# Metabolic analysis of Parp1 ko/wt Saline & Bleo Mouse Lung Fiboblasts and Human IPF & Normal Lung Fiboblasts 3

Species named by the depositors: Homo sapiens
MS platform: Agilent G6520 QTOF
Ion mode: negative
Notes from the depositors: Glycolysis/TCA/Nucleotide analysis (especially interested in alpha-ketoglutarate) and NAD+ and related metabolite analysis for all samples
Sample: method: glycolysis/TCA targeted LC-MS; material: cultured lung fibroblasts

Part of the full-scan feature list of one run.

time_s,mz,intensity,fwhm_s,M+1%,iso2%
509,132.073,5.9e2,13,-,-
510,798.539,7.6e2,19,54,-
510,806.497,6.5e2,15,-,-
510,384.240,6.4e2,10,-,-
512,201.143,6.7e2,9,-,-
512,239.069,6.1e2,9,-,-
513,785.515,1.3e3,17,-,-
513,170.080,1.0e3,14,-,-
513,305.024,9.6e2,33,-,-
513,676.891,7.6e2,12,79,-
514,301.159,1.7e3,13,-,-
514,179.059,9.9e2,8,-,-
515,157.049,7.3e2,18,-,-
516,782.498,1.8e3,17,52,-
516,121.032,1.5e3,69,-,-
516,303.230,1.0e3,36,-,-
516,172.102,7.2e2,17,-,-
516,158.083,6.2e2,6,-,-
516,280.980,5.7e2,16,-,-
517,340.993,8.4e2,23,-,-
517,982.308,7.3e2,10,-,-
517,173.089,6.7e2,9,-,-
517,168.075,5.9e2,4,-,-
518,253.216,1.3e3,73,-,-
518,372.063,7.6e2,10,-,-
518,772.518,7.4e2,17,-,-
518,850.559,6.7e2,24,50,-
518,262.067,6.0e2,15,-,-
519,1046.005,1.5e3,12,-,-
519,1176.234,1.4e3,10,42,-
519,999.016,1.2e3,21,-,-
519,828.987,1.2e3,6,-,-
519,796.021,1.1e3,152,-,-
519,1008.000,1.1e3,24,-,-
519,357.930,1.1e3,16,-,-
519,603.958,1.1e3,12,-,-
519,116.073,1.1e3,17,-,-
519,840.000,1.0e3,7,-,-
519,154.946,9.2e2,48,-,-
519,593.977,8.7e2,85,-,-
519,1010.018,8.1e2,7,-,-
519,709.943,7.4e2,13,-,-
519,305.248,7.1e2,23,-,-
519,185.154,7.1e2,9,-,-
519,143.070,6.1e2,54,-,-
519,969.006,6.1e2,23,-,-
519,707.992,5.8e2,7,-,-
520,824.546,1.7e3,25,-,-
520,129.088,1.3e3,12,-,-
520,347.005,8.9e2,9,-,-
520,773.527,6.4e2,43,-,-
520,242.081,6.0e2,25,-,-
521,848.540,7.1e2,22,65,-
521,279.230,6.6e2,22,-,-
522,150.933,7.5e2,18,-,-
523,280.151,8.0e2,17,-,-
523,177.041,7.0e2,11,-,-
523,171.063,6.9e2,8,-,-
524,747.515,1.0e3,30,-,-
524,825.547,9.4e2,13,-,-
524,994.027,7.1e2,87,-,-
525,732.480,1.3e3,20,47,-
525,343.090,1.1e3,29,-,-
525,746.513,1.0e3,25,-,-
525,802.557,6.0e2,33,-,-
526,136.891,6.4e2,17,-,-
527,734.506,1.1e3,15,34,-
527,271.084,5.9e2,13,-,-
528,978.969,8.1e2,11,-,-
528,187.094,6.6e2,10,-,-
529,268.076,1.3e3,35,-,-
530,263.055,7.7e2,17,-,-
530,735.517,6.5e2,15,-,-
530,265.148,6.3e2,18,-,-
531,236.091,1.3e3,11,-,-
531,131.079,7.5e2,17,-,-
531,819.510,7.1e2,7,-,-
532,305.032,1.1e3,14,-,-
532,339.028,8.8e2,11,-,-
532,248.040,8.5e2,7,-,-
532,345.086,8.3e2,23,-,-
532,748.519,6.7e2,39,-,-
533,171.137,1.7e3,35,-,-
533,391.283,1.1e3,13,-,-
533,323.109,1.1e3,8,-,-
533,311.167,1.0e3,36,-,-
533,427.257,7.1e2,10,-,-
533,982.392,5.7e2,6,-,-
534,171.100,9.4e2,24,-,-
534,826.558,7.6e2,48,-,-
535,303.051,1.5e3,17,-,-
535,814.550,1.0e3,16,-,-
535,449.310,9.7e2,20,-,-
535,279.231,8.3e2,23,-,-
535,418.112,7.1e2,8,-,-
536,202.108,1.5e3,20,-,-
536,157.086,8.5e2,18,-,-
536,840.571,7.7e2,13,-,-
536,797.529,6.6e2,13,-,-
537,206.081,9.2e2,6,-,-
537,223.021,8.8e2,39,-,-
537,316.114,6.4e2,10,-,-
538,303.049,1.6e3,31,-,-
538,208.935,9.3e2,17,-,-
538,325.019,9.2e2,10,-,-
538,325.181,6.2e2,34,-,-
538,423.089,5.8e2,19,-,-
539,163.039,1.5e3,30,-,-
539,734.518,7.2e2,9,-,-
539,187.130,6.1e2,22,-,-
540,263.051,1.3e3,12,-,-
540,253.215,1.1e3,13,-,-
540,238.025,7.7e2,25,-,-
541,269.246,9.2e2,51,-,-
541,885.549,7.4e2,47,-,-
541,131.083,6.9e2,17,-,-
541,387.021,6.1e2,15,-,-
542,134.894,1.4e3,56,-,-
542,305.025,9.4e2,10,-,-
542,274.054,9.0e2,15,-,-
542,173.105,6.8e2,15,-,-
543,299.000,9.9e2,33,-,-
543,248.044,9.0e2,29,-,-
543,182.070,8.5e2,18,-,-
543,223.018,8.2e2,13,-,-
544,323.105,1.1e3,35,-,-
544,262.065,8.6e2,14,-,-
544,392.085,7.1e2,11,-,-
544,347.007,6.7e2,13,-,-
544,98.060,6.5e2,16,-,-
545,983.987,1.5e3,13,-,-
545,265.144,5.9e2,20,-,-
546,181.965,1.6e3,21,-,-
546,117.054,1.1e3,17,-,-
547,261.059,1.7e3,14,-,-
547,208.068,9.5e2,18,-,-
547,417.073,7.5e2,21,-,-
548,158.082,1.1e3,24,-,-
548,179.055,7.2e2,5,-,-
549,136.892,5.8e2,27,-,-
550,352.117,6.3e2,15,-,-
551,223.021,8.2e2,13,-,-
551,235.179,7.8e2,27,-,-
551,347.009,6.2e2,36,-,-
552,228.159,1.2e3,20,-,-
554,116.071,1.1e3,16,-,-
554,1007.997,8.7e2,110,-,-
554,288.977,6.4e2,13,-,-
556,523.027,9.0e2,28,-,-
556,543.014,6.8e2,35,-,-
556,538.997,6.0e2,9,-,-
557,253.217,1.1e3,31,-,-
557,113.021,9.4e2,23,-,-
557,1034.988,6.0e2,50,-,-
558,127.007,9.8e2,14,-,-
559,288.974,8.3e2,27,-,-
559,602.146,7.8e2,14,-,-
559,249.158,7.5e2,9,-,-
560,1021.088,9.6e2,20,-,-
560,299.000,8.6e2,9,-,-
560,772.060,7.5e2,22,-,-
560,1146.106,6.5e2,15,-,-
560,417.071,6.0e2,24,-,-
560,396.014,5.9e2,17,-,-
561,753.073,6.9e2,14,-,-
561,273.127,6.7e2,11,-,-
562,1124.124,1.7e3,15,41,44
562,242.177,1.1e3,11,-,-
562,1037.065,6.4e2,26,-,-
563,646.045,1.3e3,19,-,-
563,787.034,1.2e3,24,-,-
563,898.072,8.9e2,20,-,-
563,272.005,6.7e2,22,-,-
564,174.991,9.0e2,71,-,-
564,773.055,8.5e2,16,-,-
564,897.051,7.7e2,13,-,-
564,269.245,7.4e2,9,-,-
564,789.032,6.9e2,23,-,-
565,662.019,6.7e2,25,-,-
566,1001.104,1.0e3,16,-,-
566,912.048,9.2e2,21,-,-
566,539.002,7.4e2,18,-,-
566,220.065,7.2e2,5,-,-
567,116.070,1.0e3,7,-,-
567,311.167,6.6e2,13,-,-
568,709.942,6.6e2,51,-,-
568,558.988,5.7e2,24,-,-
569,136.894,6.6e2,12,-,-
570,171.138,1.7e3,56,-,-
570,127.004,8.1e2,12,-,-
570,187.106,7.0e2,6,-,-
570,796.023,6.6e2,24,-,-
571,208.070,8.1e2,10,-,-
572,193.054,1.5e3,65,-,-
572,369.226,7.9e2,24,-,-
572,558.985,6.6e2,11,-,-
573,811.527,5.9e2,29,-,-
574,179.055,1.0e3,67,-,-
575,167.026,8.2e2,10,-,-
575,235.178,7.5e2,31,-,-
